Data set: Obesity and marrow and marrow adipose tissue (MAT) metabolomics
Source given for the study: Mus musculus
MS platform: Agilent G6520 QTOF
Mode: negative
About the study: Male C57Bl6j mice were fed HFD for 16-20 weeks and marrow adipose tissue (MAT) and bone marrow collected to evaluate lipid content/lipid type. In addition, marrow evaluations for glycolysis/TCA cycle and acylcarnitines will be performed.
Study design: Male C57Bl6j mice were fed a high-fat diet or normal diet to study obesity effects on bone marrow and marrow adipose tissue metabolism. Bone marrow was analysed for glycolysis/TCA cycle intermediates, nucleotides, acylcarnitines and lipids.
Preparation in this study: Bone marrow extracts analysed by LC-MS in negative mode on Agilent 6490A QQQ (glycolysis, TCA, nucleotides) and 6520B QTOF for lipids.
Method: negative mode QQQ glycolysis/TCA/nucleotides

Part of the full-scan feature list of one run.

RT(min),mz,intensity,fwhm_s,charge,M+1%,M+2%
2.13,498.238,1.8e3,9,-,-,-
2.13,374.147,1.7e3,8,-,-,-
2.13,777.351,9.5e2,6,-,-,-
2.13,656.311,8.5e2,11,-,-,-
2.13,275.075,8.3e2,8,-,-,-
2.13,195.907,8.1e2,9,-,-,-
2.13,346.111,8.0e2,5,-,-,-
2.15,195.043,1.0e3,10,-,-,-
2.15,612.293,8.0e2,6,-,-,-
2.16,297.110,1.8e3,6,-,-,-
2.16,458.194,1.7e3,11,-,-,-
2.16,330.100,1.4e3,11,-,-,-
2.16,456.196,1.3e3,8,-,-,-
2.16,276.052,1.0e3,9,-,-,-
2.18,391.182,1.7e3,13,-,-,-
2.18,490.211,1.1e3,6,-,-,-
2.18,255.089,9.0e2,8,-,-,-
2.20,137.893,1.7e3,15,-,-,-
2.20,546.252,1.6e3,4,-,-,-
2.20,285.091,1.5e3,7,-,-,-
2.20,390.145,1.4e3,11,-,-,-
2.20,356.146,1.2e3,10,-,-,-
2.21,444.183,1.9e3,9,-,-,-
2.21,118.929,1.8e3,10,-,-,-
2.21,100.934,1.6e3,10,-,-,-
2.21,351.144,1.5e3,4,-,-,-
2.21,416.171,1.4e3,12,-,-,-
2.21,253.088,1.4e3,6,-,-,-
2.21,384.154,1.2e3,9,-,-,-
2.23,641.312,1.9e3,9,-,-,-
2.23,493.226,1.9e3,14,-,-,-
2.23,405.177,1.8e3,10,-,-,-
2.23,674.326,1.4e3,6,-,-,-
2.23,602.289,1.3e3,4,-,-,-
2.23,582.284,8.8e2,6,-,-,-
2.25,666.296,2.1e3,7,-,-,-
2.25,757.349,1.9e3,9,1,57,-
2.25,793.374,1.9e3,7,-,-,-
2.25,393.106,1.9e3,4,-,-,-
2.25,620.287,1.9e3,12,-,-,-
